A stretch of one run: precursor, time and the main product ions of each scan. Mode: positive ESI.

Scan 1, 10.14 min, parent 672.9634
m/z | 672.9604 | 671.4276 | 671.3475 | 670.7637 | 670.1208 | 670.0216 | 669.3278 | 639.2318 | 632.4181 | 612.4059 | 584.5115 | 505.2745 | 489.2733 | 461.2297 | 437.1723 | 365.9876 | 309.2797 | 296.2550 | 286.8628 | 225.1537 | 159.0252 | 119.0102
height | 999 | 163 | 65 | 63 | 142 | 72 | 93 | 103 | 79 | 77 | 63 | 61 | 63 | 70 | 93 | 72 | 126 | 58 | 68 | 175 | 100 | 86

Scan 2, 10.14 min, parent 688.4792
m/z | 688.4737 | 686.9686 | 686.4698 | 686.3850 | 685.9698 | 685.4632 | 684.9614 | 615.4304 | 305.1736 | 286.2527 | 283.2635 | 156.0946
height | 277 | 116 | 446 | 34 | 773 | 999 | 24 | 22 | 30 | 21 | 45 | 21

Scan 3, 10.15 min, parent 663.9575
m/z | 663.9562 | 662.0154 | 661.7845 | 661.4890 | 660.9790 | 643.5764 | 619.4506 | 586.0524 | 583.4166 | 496.2694 | 495.2719 | 363.2883 | 333.2915 | 328.0870 | 325.2184 | 311.3179 | 309.2993 | 307.1771 | 267.1118 | 257.1371 | 137.0628 | 115.9729
height | 999 | 53 | 51 | 46 | 179 | 53 | 50 | 46 | 48 | 62 | 138 | 46 | 59 | 48 | 53 | 54 | 59 | 67 | 53 | 56 | 45 | 45

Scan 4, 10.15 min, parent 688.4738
m/z | 688.4732 | 686.4594 | 686.3502 | 686.0914 | 685.9697 | 685.9105 | 685.4648 | 685.3752 | 685.0577 | 684.9701 | 663.9559 | 651.4517 | 582.0593 | 503.8178 | 427.2394 | 402.2639 | 352.2187 | 279.1270 | 252.9059 | 147.0007
height | 419 | 534 | 20 | 24 | 963 | 43 | 999 | 63 | 32 | 38 | 22 | 24 | 31 | 20 | 23 | 23 | 24 | 23 | 31 | 24

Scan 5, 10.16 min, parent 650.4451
m/z | 650.4477 | 648.4367 | 647.9373 | 647.5014 | 647.4566 | 647.3325 | 646.8391 | 628.4336 | 573.8887 | 562.9787 | 523.5352 | 517.3517 | 516.6124 | 503.3253 | 353.2305 | 312.2921 | 309.2761 | 295.1508 | 275.1254 | 249.1643 | 197.0816 | 133.0863
height | 999 | 121 | 84 | 92 | 94 | 57 | 76 | 62 | 49 | 43 | 49 | 57 | 78 | 47 | 66 | 43 | 88 | 66 | 41 | 51 | 53 | 51

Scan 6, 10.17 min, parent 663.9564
m/z | 663.9604 | 662.3068 | 661.9854 | 661.5396 | 661.4678 | 661.1274 | 660.7922 | 660.4623 | 660.1901 | 652.4133 | 631.4612 | 607.3845 | 597.9787 | 495.2728 | 491.3070 | 474.3210 | 440.1846 | 313.2088 | 309.2776 | 295.8194 | 293.1935 | 283.2606
height | 999 | 72 | 76 | 84 | 218 | 116 | 125 | 118 | 61 | 80 | 68 | 76 | 65 | 68 | 61 | 72 | 74 | 72 | 84 | 72 | 72 | 78

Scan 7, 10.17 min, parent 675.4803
m/z | 675.4825 | 673.9700 | 673.7066 | 673.5218 | 673.4624 | 673.3304 | 673.1176 | 672.9614 | 672.4590 | 657.0897 | 616.4950 | 551.7015 | 533.1356 | 528.6677 | 475.2152 | 360.2142 | 342.2301 | 323.1445 | 273.1936 | 263.0837 | 225.1139 | 80.9450
height | 512 | 158 | 103 | 108 | 539 | 61 | 110 | 656 | 999 | 56 | 49 | 54 | 56 | 57 | 59 | 56 | 63 | 56 | 61 | 45 | 80 | 54

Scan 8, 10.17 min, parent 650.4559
m/z | 650.4465 | 648.9211 | 648.6992 | 648.4292 | 648.1834 | 647.9385 | 647.4416 | 647.3611 | 609.9904 | 604.7765 | 556.6880 | 366.0252 | 363.1029 | 309.2822 | 309.1687 | 294.1222 | 281.1761 | 213.0762 | 207.1082 | 206.8977 | 163.1376 | 124.0437
height | 999 | 118 | 72 | 102 | 142 | 77 | 74 | 63 | 65 | 84 | 79 | 58 | 58 | 98 | 70 | 63 | 86 | 63 | 63 | 67 | 98 | 81

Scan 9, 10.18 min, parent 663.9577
m/z | 663.9589 | 661.9568 | 661.4631 | 661.1170 | 660.4965 | 653.9736 | 652.9753 | 634.1313 | 621.0181 | 620.9193 | 561.2213 | 554.4947 | 481.0750 | 447.2864 | 341.2142 | 327.0903 | 283.2594 | 274.1908 | 262.2448 | 219.0110 | 199.1363 | 158.9875
height | 999 | 76 | 139 | 83 | 63 | 54 | 46 | 50 | 59 | 50 | 56 | 48 | 48 | 48 | 46 | 46 | 83 | 46 | 54 | 46 | 57 | 67

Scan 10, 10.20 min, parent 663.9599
m/z | 663.9607 | 662.1024 | 661.5557 | 661.3702 | 660.9652 | 660.2052 | 660.1079 | 653.9419 | 622.0406 | 602.0372 | 577.3545 | 552.3329 | 497.2394 | 433.2077 | 401.1935 | 376.1137 | 369.2017 | 350.2086 | 311.2949 | 211.0201 | 195.1561 | 115.9599
height | 999 | 63 | 63 | 57 | 78 | 57 | 55 | 55 | 59 | 49 | 49 | 51 | 51 | 53 | 49 | 53 | 61 | 51 | 70 | 68 | 53 | 68

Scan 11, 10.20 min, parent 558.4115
m/z | 558.4108 | 555.3882 | 555.3422 | 554.2327 | 546.2100 | 540.2438 | 538.5332 | 446.1153 | 425.2265 | 389.2749 | 380.9360 | 353.0302 | 325.0466 | 323.0906 | 275.1320 | 248.2131 | 208.9318 | 198.1223 | 175.1304 | 135.0010 | 131.0050 | 118.0866
height | 999 | 86 | 36 | 39 | 34 | 40 | 39 | 39 | 44 | 36 | 34 | 40 | 44 | 37 | 32 | 40 | 40 | 53 | 36 | 39 | 32 | 65

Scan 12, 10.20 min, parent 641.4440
m/z | 641.4416 | 639.7558 | 639.4504 | 639.3233 | 639.0071 | 638.7715 | 638.4406 | 637.9432 | 532.7140 | 518.5809 | 494.2555 | 404.2710 | 347.1721 | 335.2137 | 325.3045 | 311.2940 | 227.0892 | 203.0724 | 178.1123 | 173.0785 | 139.0729 | 115.9648
height | 999 | 70 | 92 | 92 | 72 | 76 | 52 | 132 | 85 | 54 | 56 | 61 | 49 | 58 | 49 | 49 | 61 | 52 | 58 | 49 | 49 | 76

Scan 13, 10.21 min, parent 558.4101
m/z | 558.4106 | 555.3273 | 555.2703 | 436.2585 | 392.2271 | 387.2436 | 354.1394 | 330.3114 | 327.1475 | 309.1085 | 306.7406 | 299.1100 | 254.1405 | 247.0970 | 217.1011 | 198.0426 | 178.9104 | 173.0762 | 170.0749 | 157.0869 | 144.9674 | 99.0422
height | 999 | 27 | 18 | 20 | 17 | 17 | 17 | 17 | 20 | 20 | 26 | 17 | 17 | 19 | 29 | 18 | 29 | 16 | 17 | 21 | 17 | 20

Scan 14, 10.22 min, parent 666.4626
m/z | 666.4583 | 664.9577 | 664.4558 | 663.9595 | 663.4529 | 663.2015 | 662.6982 | 630.4470 | 613.6238 | 608.3897 | 607.3793 | 498.6526 | 496.5226 | 496.2623 | 495.2410 | 439.1960 | 409.9323 | 327.0742 | 221.1201 | 211.1048 | 157.1040 | 151.0013
height | 453 | 101 | 260 | 958 | 999 | 36 | 38 | 38 | 48 | 46 | 40 | 36 | 33 | 55 | 58 | 34 | 37 | 44 | 39 | 42 | 38 | 37

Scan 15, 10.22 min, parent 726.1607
m/z | 726.1620 | 724.5109 | 724.2673 | 724.1758 | 723.9955 | 723.6028 | 723.4944 | 723.3746 | 722.4540 | 706.4513 | 702.8135 | 692.8828 | 686.4333 | 685.4307 | 663.4753 | 663.4233 | 641.9496 | 481.3599 | 410.2527 | 348.0372 | 325.2151 | 309.2779
height | 999 | 177 | 182 | 198 | 184 | 111 | 191 | 92 | 82 | 82 | 87 | 97 | 240 | 370 | 97 | 102 | 80 | 92 | 80 | 80 | 87 | 128

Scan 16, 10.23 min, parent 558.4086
m/z | 558.4112 | 555.8661 | 555.6884 | 555.2815 | 543.9360 | 517.3583 | 478.2128 | 448.8781 | 419.2435 | 397.1909 | 311.1762 | 311.1459 | 310.3439 | 299.2968 | 268.0537 | 225.1507 | 217.9942 | 205.0696 | 193.0853 | 183.2100 | 180.1012 | 149.0907
height | 999 | 14 | 13 | 15 | 18 | 16 | 18 | 14 | 14 | 24 | 13 | 18 | 19 | 16 | 15 | 18 | 14 | 16 | 18 | 14 | 20 | 16

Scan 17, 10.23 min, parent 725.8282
m/z | 725.8240 | 724.2454 | 724.1859 | 723.8903 | 723.6856 | 723.5511 | 723.5128 | 723.2986 | 722.9880 | 722.4936 | 718.4784 | 686.4434 | 685.4883 | 685.4370 | 577.3528 | 429.7813 | 360.7473 | 355.2544 | 324.3412 | 283.2599 | 215.1533 | 117.0936
height | 999 | 280 | 72 | 70 | 104 | 90 | 130 | 82 | 78 | 90 | 70 | 104 | 88 | 520 | 78 | 70 | 68 | 86 | 66 | 82 | 92 | 86

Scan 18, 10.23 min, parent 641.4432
m/z | 641.4457 | 639.2903 | 638.9744 | 630.4642 | 613.1628 | 599.0161 | 564.7166 | 522.3159 | 425.1887 | 381.1855 | 370.3774 | 366.2114 | 341.1438 | 275.1223 | 265.1057 | 253.1225 | 236.1300 | 235.0247 | 232.1017 | 207.1065 | 117.0898 | 99.0798
height | 999 | 86 | 113 | 92 | 123 | 95 | 120 | 86 | 77 | 77 | 86 | 98 | 89 | 77 | 95 | 86 | 98 | 95 | 86 | 162 | 89 | 89

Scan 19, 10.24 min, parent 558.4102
m/z | 558.4115 | 556.2872 | 555.4185 | 555.3428 | 519.5908 | 487.5911 | 425.2097 | 390.9949 | 387.0522 | 373.0637 | 339.0947 | 299.2994 | 279.1500 | 256.2873 | 238.9377 | 223.1057 | 187.0876 | 184.8869 | 183.0303 | 174.1259 | 125.0591 | 111.1116
height | 999 | 23 | 25 | 13 | 17 | 13 | 17 | 15 | 17 | 15 | 14 | 16 | 13 | 14 | 22 | 18 | 13 | 16 | 14 | 16 | 19 | 18

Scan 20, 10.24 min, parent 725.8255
m/z | 725.8265 | 724.2524 | 724.1628 | 723.9999 | 723.8232 | 723.5031 | 723.2921 | 708.9507 | 686.4410 | 685.4415 | 663.4593 | 600.0650 | 467.3286 | 447.2916 | 380.2433 | 330.2291 | 311.2953 | 309.2774 | 271.2011 | 247.8228 | 158.9881 | 87.0798
height | 999 | 46 | 66 | 139 | 40 | 70 | 47 | 36 | 80 | 138 | 31 | 31 | 37 | 43 | 38 | 36 | 58 | 33 | 29 | 31 | 29 | 32

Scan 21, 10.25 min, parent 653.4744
m/z | 653.4775 | 651.9564 | 651.7780 | 651.5607 | 651.4493 | 651.3484 | 651.2952 | 650.9531 | 650.4491 | 649.9450 | 633.2652 | 632.7253 | 614.9084 | 585.0084 | 582.8893 | 522.3433 | 480.3278 | 464.6757 | 224.8879 | 215.0181 | 152.9723 | 121.1075
height | 999 | 140 | 165 | 82 | 428 | 225 | 108 | 657 | 495 | 82 | 89 | 98 | 82 | 89 | 98 | 89 | 98 | 86 | 76 | 79 | 82 | 86

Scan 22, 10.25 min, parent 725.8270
m/z | 725.8286 | 724.2421 | 724.1564 | 723.9941 | 723.5941 | 723.5023 | 723.3718 | 723.1702 | 723.1143 | 722.4953 | 722.2435 | 721.9876 | 721.4423 | 686.4343 | 685.4396 | 670.9580 | 619.5392 | 583.3514 | 286.8524 | 283.2632 | 267.1822 | 233.1696
height | 999 | 58 | 98 | 119 | 35 | 155 | 44 | 41 | 33 | 41 | 44 | 44 | 40 | 65 | 151 | 33 | 33 | 46 | 33 | 38 | 47 | 36

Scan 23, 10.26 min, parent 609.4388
m/z | 609.4421 | 607.4255 | 607.0455 | 606.9150 | 606.4995 | 606.3905 | 590.5474 | 584.9841 | 546.0911 | 540.3488 | 439.2160 | 414.9660 | 410.9960 | 346.1065 | 328.9605 | 282.0739 | 191.0652 | 173.0795 | 136.1169 | 113.1325 | 102.0516 | 99.0783
height | 999 | 164 | 74 | 131 | 80 | 77 | 98 | 77 | 77 | 71 | 77 | 80 | 71 | 68 | 104 | 74 | 98 | 77 | 92 | 68 | 110 | 71

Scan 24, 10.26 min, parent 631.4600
m/z | 631.4559 | 629.5242 | 629.2698 | 614.4481 | 574.0049 | 555.8638 | 504.1096 | 427.0911 | 351.2155 | 342.3073 | 332.1508 | 329.2354 | 309.2353 | 253.1430 | 223.0582 | 209.0744 | 203.1077 | 157.0814 | 152.0402 | 132.9913 | 115.0939 | 113.1299
height | 999 | 63 | 65 | 63 | 80 | 80 | 60 | 74 | 71 | 77 | 63 | 63 | 65 | 68 | 63 | 63 | 83 | 74 | 71 | 94 | 60 | 71

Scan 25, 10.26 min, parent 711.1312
m/z | 711.1331 | 709.4849 | 709.3983 | 709.2320 | 709.1403 | 708.9869 | 708.4962 | 708.0953 | 707.9833 | 707.5652 | 707.4845 | 687.3085 | 661.5432 | 641.9433 | 619.4246 | 361.1954 | 344.2259 | 311.2983 | 311.2418 | 265.1032 | 195.8030 | 115.0767
height | 776 | 728 | 61 | 122 | 117 | 410 | 800 | 68 | 999 | 65 | 938 | 74 | 77 | 110 | 74 | 81 | 86 | 70 | 61 | 74 | 72 | 77

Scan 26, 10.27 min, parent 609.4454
m/z | 609.4470 | 607.4075 | 607.0098 | 606.4066 | 605.9381 | 602.9724 | 599.9639 | 591.1687 | 590.5482 | 570.2261 | 473.7515 | 449.2541 | 335.9422 | 333.2164 | 262.2481 | 237.1063 | 230.8948 | 228.2412 | 227.2435 | 214.9571 | 165.0910 | 123.0373
height | 999 | 88 | 116 | 153 | 62 | 65 | 72 | 65 | 78 | 62 | 67 | 60 | 62 | 65 | 88 | 67 | 65 | 67 | 111 | 60 | 57 | 57

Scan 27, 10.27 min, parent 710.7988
m/z | 710.7976 | 709.1464 | 708.9800 | 708.5454 | 708.4866 | 707.9849 | 707.6371 | 707.4811 | 707.1584 | 706.9852 | 706.8350 | 679.4700 | 675.4878 | 650.9766 | 644.4036 | 543.2553 | 491.2509 | 475.3433 | 431.2237 | 311.9528 | 179.1519 | 159.0387
height | 502 | 185 | 87 | 93 | 418 | 463 | 90 | 999 | 84 | 154 | 87 | 115 | 109 | 109 | 118 | 79 | 143 | 87 | 79 | 87 | 79 | 115

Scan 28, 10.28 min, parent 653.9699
m/z | 653.9694 | 652.4634 | 651.9597 | 651.4822 | 651.3761 | 650.9468 | 650.4438 | 593.3134 | 591.2988 | 519.0407 | 439.2210 | 353.1862 | 342.9935 | 305.1460 | 283.1165 | 270.9923 | 262.1125 | 261.1812 | 261.1262 | 237.1183 | 191.1053 | 179.1147
height | 999 | 158 | 85 | 148 | 70 | 124 | 471 | 67 | 116 | 67 | 65 | 67 | 106 | 72 | 80 | 96 | 85 | 70 | 67 | 78 | 65 | 67

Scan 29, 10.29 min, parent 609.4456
m/z | 609.4439 | 607.3964 | 607.3423 | 607.1671 | 606.9041 | 606.5840 | 606.4193 | 606.3274 | 605.9136 | 505.9869 | 447.2763 | 443.0223 | 433.2107 | 381.1548 | 283.1387 | 272.1321 | 248.1382 | 215.1407 | 212.9608 | 197.0755 | 101.0955 | 87.0800
height | 999 | 66 | 48 | 44 | 65 | 40 | 71 | 44 | 40 | 42 | 35 | 34 | 40 | 35 | 32 | 41 | 34 | 40 | 34 | 40 | 51 | 40

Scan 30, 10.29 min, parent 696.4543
m/z | 696.4542 | 694.7208 | 694.4864 | 693.9700 | 693.4749 | 693.2988 | 692.9695 | 655.4493 | 632.4120 | 630.4288 | 629.0951 | 563.6247 | 547.3641 | 490.9102 | 473.3295 | 468.3156 | 415.9729 | 411.2722 | 318.9690 | 311.2940 | 306.2515 | 217.1216
height | 999 | 104 | 251 | 203 | 392 | 99 | 110 | 96 | 93 | 135 | 90 | 85 | 104 | 85 | 93 | 90 | 87 | 104 | 99 | 99 | 116 | 76

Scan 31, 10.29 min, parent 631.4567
m/z | 631.4540 | 629.5170 | 629.4329 | 629.3416 | 629.0912 | 628.9819 | 628.4241 | 628.3181 | 628.2086 | 580.1551 | 557.0344 | 550.3879 | 492.9857 | 387.1465 | 365.9668 | 351.2191 | 300.9492 | 247.8256 | 213.0218 | 192.9488 | 177.0816 | 140.1451
height | 999 | 72 | 153 | 62 | 59 | 78 | 168 | 81 | 51 | 49 | 68 | 51 | 68 | 57 | 47 | 66 | 59 | 70 | 51 | 59 | 55 | 55

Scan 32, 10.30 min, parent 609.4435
m/z | 609.4443 | 607.5038 | 607.4451 | 607.3664 | 606.9165 | 606.4382 | 603.1069 | 373.2457 | 333.1492 | 314.2259 | 279.1907 | 270.7162 | 268.9939 | 265.0247 | 255.1188 | 251.1315 | 245.0763 | 242.2596 | 217.1026 | 184.9786 | 99.1197 | 90.9773
height | 999 | 19 | 22 | 36 | 53 | 32 | 26 | 19 | 17 | 26 | 17 | 21 | 18 | 20 | 17 | 18 | 23 | 23 | 32 | 21 | 18 | 18

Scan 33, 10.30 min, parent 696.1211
m/z | 696.1245 | 694.5333 | 694.4790 | 693.9744 | 693.7581 | 693.5690 | 693.4812 | 693.3093 | 692.9987 | 692.9516 | 692.4639 | 656.5247 | 656.0419 | 503.3109 | 424.2426 | 417.2867 | 350.2152 | 306.2082 | 280.1158 | 277.0579 | 267.1822 | 252.9016
height | 961 | 288 | 999 | 242 | 295 | 257 | 598 | 310 | 378 | 446 | 885 | 197 | 227 | 220 | 227 | 280 | 235 | 280 | 212 | 204 | 257 | 227

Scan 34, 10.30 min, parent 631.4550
m/z | 631.4577 | 629.4368 | 629.2299 | 629.0867 | 628.9342 | 628.6630 | 628.4288 | 626.4879 | 457.3356 | 391.1098 | 379.9923 | 369.1852 | 313.1314 | 306.2419 | 241.0063 | 209.1188 | 207.0946 | 204.0207 | 197.0752 | 108.0889 | 95.0813 | 80.0235
height | 999 | 139 | 49 | 52 | 49 | 54 | 242 | 66 | 52 | 54 | 80 | 49 | 78 | 75 | 47 | 66 | 82 | 49 | 61 | 59 | 68 | 47

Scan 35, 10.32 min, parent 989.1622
m/z | 989.1645 | 987.6195 | 987.1896 | 986.2048 | 985.1545 | 964.6381 | 956.4850 | 917.0777 | 869.5031 | 859.4671 | 768.5913 | 767.5073 | 740.1714 | 686.4179 | 665.4500 | 429.2740 | 398.9862 | 293.1271 | 268.0188 | 232.9927 | 186.1187 | 167.0733
height | 999 | 73 | 161 | 82 | 152 | 73 | 79 | 67 | 79 | 70 | 82 | 70 | 82 | 67 | 91 | 79 | 73 | 76 | 82 | 73 | 97 | 91

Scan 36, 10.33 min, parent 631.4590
m/z | 631.4586 | 629.9555 | 629.4401 | 629.3785 | 628.9377 | 628.7535 | 628.4415 | 593.3456 | 585.0046 | 516.8183 | 493.2914 | 471.3168 | 465.2577 | 375.9600 | 371.0550 | 343.1158 | 295.0869 | 272.9622 | 257.1458 | 241.0041 | 179.0730 | 117.9656
height | 999 | 64 | 84 | 42 | 47 | 58 | 51 | 39 | 36 | 35 | 35 | 38 | 47 | 34 | 34 | 34 | 44 | 32 | 48 | 35 | 58 | 35

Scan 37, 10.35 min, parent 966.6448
m/z | 966.6460 | 965.1239 | 964.9274 | 964.6665 | 962.1420 | 958.0179 | 948.2993 | 930.9218 | 909.2891 | 903.8408 | 903.6320 | 893.9098 | 857.5833 | 815.5471 | 811.4943 | 802.5527 | 741.4670 | 585.3818 | 515.2372 | 289.1452 | 264.0258 | 233.9527
height | 999 | 87 | 64 | 153 | 87 | 71 | 66 | 73 | 66 | 59 | 59 | 73 | 55 | 62 | 64 | 68 | 64 | 62 | 68 | 59 | 59 | 64

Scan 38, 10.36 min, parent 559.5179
m/z | 559.5183 | 557.6993 | 557.3965 | 557.2867 | 556.3932 | 556.2833 | 527.2770 | 516.0995 | 461.2631 | 429.3291 | 389.0337 | 369.1156 | 365.1863 | 359.1445 | 337.0579 | 297.8942 | 283.0999 | 275.9964 | 253.1142 | 241.2379 | 237.1122 | 123.0404
height | 999 | 10 | 15 | 25 | 14 | 9 | 8 | 7 | 11 | 8 | 8 | 8 | 8 | 8 | 8 | 9 | 8 | 8 | 8 | 8 | 8 | 12

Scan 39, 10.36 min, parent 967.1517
m/z | 967.1494 | 965.1601 | 964.6638 | 963.9605 | 944.6475 | 907.9584 | 900.6322 | 899.9886 | 895.5864 | 895.0363 | 884.6130 | 882.5971 | 850.4556 | 779.1353 | 731.8115 | 726.2014 | 590.5233 | 587.4208 | 513.3429 | 369.2077 | 284.2632 | 151.1479
height | 999 | 111 | 316 | 132 | 107 | 184 | 145 | 107 | 107 | 103 | 115 | 111 | 115 | 103 | 128 | 154 | 128 | 111 | 111 | 98 | 137 | 98

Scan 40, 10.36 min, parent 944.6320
m/z | 944.6329 | 942.6682 | 942.1683 | 941.0761 | 940.6167 | 924.3912 | 917.4402 | 912.6134 | 909.1497 | 907.6516 | 891.2709 | 878.5491 | 862.9622 | 860.0771 | 631.3920 | 621.0397 | 589.3335 | 533.3342 | 507.0398 | 456.2616 | 309.0639 | 287.1663
height | 999 | 244 | 95 | 81 | 97 | 52 | 91 | 66 | 54 | 50 | 50 | 52 | 66 | 58 | 56 | 52 | 70 | 52 | 54 | 62 | 64 | 50

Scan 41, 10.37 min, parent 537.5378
m/z | 537.5364 | 535.6041 | 534.5900 | 520.5275 | 513.0466 | 491.9966 | 311.3046 | 310.3076 | 309.1219 | 301.2718 | 300.3060 | 299.3042 | 284.3054 | 283.2813 | 282.2804 | 281.2935 | 254.2417 | 253.2691 | 249.1049 | 196.0823 | 192.0826 | 132.9792
height | 723 | 65 | 60 | 41 | 55 | 49 | 44 | 73 | 43 | 44 | 65 | 220 | 51 | 344 | 999 | 297 | 39 | 51 | 43 | 60 | 44 | 41

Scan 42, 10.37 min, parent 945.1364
m/z | 945.1347 | 943.3069 | 943.1695 | 942.9050 | 942.7260 | 942.6901 | 941.6646 | 931.0230 | 928.8945 | 924.8525 | 900.6105 | 889.0956 | 856.9118 | 767.8700 | 693.1295 | 681.4076 | 446.2823 | 415.2987 | 372.2018 | 284.2494 | 109.1006 | 87.0434
height | 999 | 55 | 62 | 62 | 59 | 64 | 84 | 51 | 68 | 66 | 51 | 59 | 70 | 49 | 57 | 44 | 59 | 53 | 51 | 57 | 48 | 48

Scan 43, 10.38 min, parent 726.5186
m/z | 724.9818 | 724.7762 | 724.4852 | 724.2443 | 723.9959 | 723.9019 | 723.8278 | 723.7316 | 723.5096 | 723.0096 | 720.0045 | 707.1082 | 686.4597 | 685.4232 | 637.0120 | 486.2106 | 377.1994 | 365.1975 | 341.8840 | 286.9917 | 228.1499 | 157.1024
height | 475 | 327 | 265 | 364 | 740 | 376 | 493 | 191 | 734 | 407 | 204 | 278 | 197 | 999 | 204 | 222 | 197 | 197 | 210 | 259 | 204 | 210

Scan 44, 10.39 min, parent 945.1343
m/z | 945.1375 | 943.1662 | 942.9695 | 942.1631 | 941.9778 | 941.7668 | 941.6890 | 941.5974 | 941.4691 | 892.6312 | 864.1677 | 851.2026 | 848.2229 | 756.7914 | 721.4991 | 570.3242 | 550.2296 | 331.1695 | 311.2930 | 283.2475 | 260.0968 | 232.8915
height | 999 | 77 | 63 | 44 | 35 | 43 | 43 | 43 | 44 | 39 | 35 | 36 | 47 | 40 | 39 | 35 | 33 | 37 | 69 | 61 | 43 | 37

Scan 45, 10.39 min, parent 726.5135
m/z | 726.5139 | 724.9960 | 724.5645 | 724.5055 | 724.2449 | 724.0201 | 723.8000 | 723.5174 | 718.4962 | 687.4507 | 686.4367 | 685.4310 | 656.6743 | 583.9476 | 563.3654 | 369.2364 | 319.0078 | 287.1076 | 251.1219 | 215.1542 | 166.1248 | 161.0029
height | 999 | 147 | 94 | 234 | 199 | 227 | 78 | 199 | 78 | 105 | 172 | 174 | 76 | 78 | 112 | 85 | 99 | 78 | 73 | 78 | 87 | 73

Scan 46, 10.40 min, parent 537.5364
m/z | 537.5371 | 535.5967 | 535.3981 | 534.3790 | 477.3249 | 300.3128 | 299.3064 | 298.3504 | 288.1658 | 285.3451 | 284.3345 | 284.2960 | 283.2824 | 282.3358 | 282.2792 | 281.3006 | 255.2565 | 254.2445 | 215.0769 | 207.0047 | 158.9940 | 132.9887
height | 999 | 25 | 33 | 30 | 35 | 62 | 202 | 24 | 25 | 31 | 66 | 30 | 267 | 33 | 899 | 125 | 23 | 29 | 26 | 41 | 26 | 24

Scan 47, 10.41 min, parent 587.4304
m/z | 587.4327 | 585.9064 | 585.5391 | 585.4424 | 585.4039 | 585.3507 | 585.0628 | 584.9139 | 584.7374 | 584.3779 | 584.3094 | 395.1681 | 317.1860 | 275.0935 | 266.1233 | 253.0968 | 252.1343 | 241.2493 | 183.2126 | 151.0329 | 99.1153 | 81.0299
height | 999 | 53 | 43 | 92 | 75 | 62 | 34 | 54 | 39 | 75 | 31 | 29 | 29 | 29 | 41 | 32 | 30 | 32 | 28 | 31 | 30 | 31

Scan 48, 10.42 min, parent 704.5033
m/z | 704.5084 | 702.9733 | 702.4901 | 702.3233 | 702.2676 | 701.4778 | 700.6912 | 700.1485 | 672.9694 | 664.3271 | 621.3682 | 608.7292 | 490.2397 | 338.9077 | 327.2371 | 307.9632 | 264.1747 | 247.8299 | 235.8920 | 217.1161 | 193.0648 | 108.0847
height | 999 | 171 | 121 | 110 | 69 | 135 | 69 | 72 | 75 | 75 | 75 | 69 | 75 | 69 | 132 | 75 | 105 | 102 | 83 | 80 | 69 | 72

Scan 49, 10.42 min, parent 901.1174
m/z | 901.1142 | 899.1286 | 898.8892 | 898.6152 | 898.2688 | 898.1470 | 897.6580 | 897.6003 | 841.9205 | 817.6186 | 760.6940 | 753.3107 | 711.1152 | 552.0447 | 473.2408 | 466.9811 | 417.1181 | 380.2509 | 311.3008 | 309.2669 | 283.2630 | 175.9616
height | 999 | 156 | 37 | 130 | 72 | 62 | 61 | 41 | 61 | 41 | 54 | 46 | 39 | 37 | 44 | 36 | 39 | 43 | 59 | 46 | 76 | 43

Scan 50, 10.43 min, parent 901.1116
m/z | 901.1063 | 899.5540 | 899.1439 | 898.9091 | 898.8252 | 898.6304 | 898.3824 | 898.1396 | 897.6180 | 897.5743 | 884.7541 | 865.6012 | 853.5804 | 844.3268 | 842.5768 | 814.0828 | 804.5056 | 681.4370 | 657.5453 | 493.3277 | 389.2250 | 283.2672
height | 999 | 35 | 107 | 56 | 37 | 190 | 102 | 123 | 64 | 36 | 54 | 43 | 41 | 35 | 36 | 36 | 41 | 35 | 42 | 53 | 34 | 78

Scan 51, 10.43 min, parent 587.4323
m/z | 587.4296 | 585.4090 | 585.0779 | 584.0098 | 557.7460 | 530.9502 | 466.0111 | 424.1681 | 381.1886 | 355.1009 | 339.1763 | 308.2476 | 299.1733 | 290.9659 | 241.9516 | 236.9335 | 213.1077 | 197.0760 | 195.1039 | 191.9530 | 133.0843 | 123.1139
height | 999 | 88 | 99 | 54 | 52 | 80 | 54 | 64 | 43 | 47 | 71 | 43 | 47 | 49 | 58 | 45 | 52 | 67 | 153 | 45 | 60 | 60

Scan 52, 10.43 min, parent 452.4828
m/z | 452.4823 | 450.3324 | 450.2635 | 450.1961 | 432.7766 | 387.9482 | 335.1776 | 323.1835 | 283.8015 | 251.1331 | 244.0739 | 239.0881 | 235.1291 | 235.0883 | 221.0798 | 211.0704 | 208.9358 | 203.0941 | 200.1671 | 163.0703 | 142.9348 | 114.9810
height | 999 | 65 | 60 | 87 | 65 | 49 | 46 | 54 | 49 | 49 | 43 | 76 | 68 | 81 | 57 | 57 | 57 | 49 | 70 | 62 | 79 | 43

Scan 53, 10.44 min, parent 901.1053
m/z | 901.1109 | 899.3796 | 899.1155 | 898.8796 | 898.6268 | 898.3648 | 898.1299 | 898.0873 | 897.6834 | 897.6285 | 897.5997 | 897.5432 | 897.0717 | 865.1070 | 863.5509 | 852.0400 | 766.5982 | 632.3917 | 513.0129 | 446.7780 | 283.2676 | 123.0402
height | 999 | 57 | 113 | 59 | 180 | 78 | 77 | 45 | 40 | 74 | 78 | 74 | 39 | 38 | 38 | 39 | 55 | 47 | 42 | 42 | 68 | 36

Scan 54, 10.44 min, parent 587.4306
m/z | 587.4330 | 585.4582 | 585.3914 | 585.2745 | 585.0671 | 584.9155 | 583.1487 | 569.3816 | 567.4257 | 557.9877 | 520.2834 | 415.9837 | 401.0558 | 305.1100 | 299.3080 | 299.1799 | 285.0894 | 282.2851 | 253.1014 | 218.1081 | 217.0885 | 84.0771
height | 999 | 38 | 44 | 44 | 30 | 39 | 31 | 30 | 45 | 34 | 34 | 30 | 42 | 32 | 34 | 28 | 28 | 30 | 40 | 27 | 29 | 28

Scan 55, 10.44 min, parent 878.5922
m/z | 878.5956 | 876.6247 | 876.4786 | 876.1426 | 875.6030 | 875.2734 | 840.5577 | 811.0223 | 784.2465 | 758.0011 | 751.4884 | 735.4999 | 662.4402 | 542.4181 | 345.1895 | 312.3018 | 311.2880 | 284.2639 | 217.1161 | 194.9143 | 180.0628 | 125.1059
height | 999 | 67 | 62 | 62 | 205 | 71 | 67 | 60 | 85 | 85 | 62 | 60 | 65 | 71 | 71 | 118 | 69 | 67 | 129 | 60 | 71 | 67

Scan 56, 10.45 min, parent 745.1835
m/z | 745.1748 | 743.5068 | 743.2270 | 742.9985 | 742.8326 | 742.7228 | 742.6658 | 742.4976 | 742.4561 | 742.2286 | 741.8282 | 739.9431 | 667.4385 | 474.3312 | 414.2830 | 318.7058 | 307.1962 | 305.2102 | 272.1777 | 267.1677 | 266.1150 | 254.1800
height | 999 | 135 | 113 | 110 | 85 | 110 | 76 | 117 | 90 | 90 | 129 | 96 | 76 | 83 | 83 | 87 | 71 | 85 | 76 | 71 | 85 | 83

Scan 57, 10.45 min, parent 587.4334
m/z | 587.4315 | 585.4789 | 585.3923 | 585.2943 | 585.0643 | 562.1093 | 557.2006 | 549.7557 | 336.9661 | 329.0739 | 267.1583 | 256.1323 | 255.0823 | 233.1771 | 217.1065 | 205.0802 | 197.1165 | 197.0791 | 147.0007 | 101.0687 | 90.9757 | 81.0314
height | 999 | 26 | 35 | 51 | 19 | 17 | 17 | 24 | 17 | 19 | 24 | 17 | 17 | 31 | 24 | 18 | 19 | 19 | 19 | 17 | 18 | 17

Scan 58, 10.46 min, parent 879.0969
m/z | 879.0995 | 876.9177 | 876.7148 | 876.5858 | 876.2635 | 876.0932 | 875.9406 | 875.6089 | 874.4756 | 866.5469 | 863.5828 | 857.6223 | 853.9119 | 804.5502 | 801.0615 | 522.9715 | 489.0098 | 402.2529 | 311.1591 | 236.9892 | 217.1016 | 148.0425
height | 999 | 60 | 34 | 117 | 34 | 73 | 98 | 95 | 43 | 50 | 37 | 43 | 37 | 41 | 38 | 47 | 43 | 37 | 51 | 37 | 130 | 37

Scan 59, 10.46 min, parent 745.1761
m/z | 745.1786 | 743.5323 | 743.4794 | 743.2698 | 743.2256 | 742.9820 | 742.2421 | 741.5112 | 721.4859 | 711.6661 | 698.7856 | 690.7848 | 684.6303 | 642.4441 | 633.0272 | 611.3992 | 526.3564 | 438.2867 | 289.1423 | 215.1520 | 123.0410 | 87.0243
height | 999 | 163 | 178 | 163 | 136 | 178 | 116 | 201 | 124 | 112 | 143 | 112 | 136 | 112 | 124 | 221 | 151 | 136 | 120 | 143 | 128 | 116

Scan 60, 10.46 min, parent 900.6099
m/z | 900.6114 | 898.6066 | 898.3704 | 898.2499 | 898.1422 | 895.0953 | 869.6354 | 863.0801 | 862.5657 | 842.5532 | 841.9144 | 840.1246 | 836.2750 | 783.9222 | 753.0406 | 527.3845 | 491.2656 | 351.2375 | 319.0686 | 283.2617 | 211.0834 | 115.0732
height | 999 | 102 | 94 | 76 | 113 | 81 | 102 | 118 | 81 | 79 | 139 | 81 | 81 | 87 | 73 | 79 | 71 | 84 | 89 | 97 | 100 | 76

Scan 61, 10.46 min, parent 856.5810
m/z | 856.5818 | 855.0264 | 854.6029 | 853.5596 | 853.0613 | 852.5928 | 836.0392 | 821.5876 | 819.0250 | 790.5444 | 784.4976 | 755.5715 | 739.4259 | 729.7898 | 714.4625 | 451.4867 | 439.0561 | 311.2899 | 283.2674 | 273.1976 | 233.1777 | 207.1345
height | 999 | 57 | 112 | 87 | 83 | 112 | 63 | 61 | 69 | 63 | 57 | 55 | 85 | 57 | 57 | 61 | 55 | 100 | 55 | 65 | 63 | 59

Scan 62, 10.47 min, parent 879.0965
m/z | 879.0937 | 877.5831 | 877.2624 | 877.1041 | 876.6112 | 876.5748 | 876.2811 | 876.1085 | 875.9360 | 875.5863 | 875.0847 | 874.9311 | 874.6097 | 857.5779 | 846.5760 | 816.9603 | 813.9929 | 734.9302 | 710.7924 | 546.0009 | 335.1949 | 217.1052
height | 999 | 63 | 43 | 80 | 127 | 96 | 41 | 123 | 78 | 67 | 55 | 34 | 58 | 32 | 36 | 40 | 32 | 32 | 41 | 32 | 37 | 160

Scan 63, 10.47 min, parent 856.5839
m/z | 856.5849 | 854.7126 | 854.5889 | 854.0818 | 853.6425 | 853.5872 | 852.5868 | 844.5805 | 797.2927 | 775.5353 | 775.0635 | 756.5505 | 745.8643 | 743.5488 | 729.5251 | 684.4803 | 611.4080 | 553.3503 | 496.3609 | 307.2217 | 289.1253 | 283.2624
height | 999 | 86 | 159 | 56 | 73 | 95 | 91 | 68 | 57 | 56 | 54 | 54 | 51 | 54 | 49 | 51 | 49 | 52 | 79 | 49 | 64 | 76
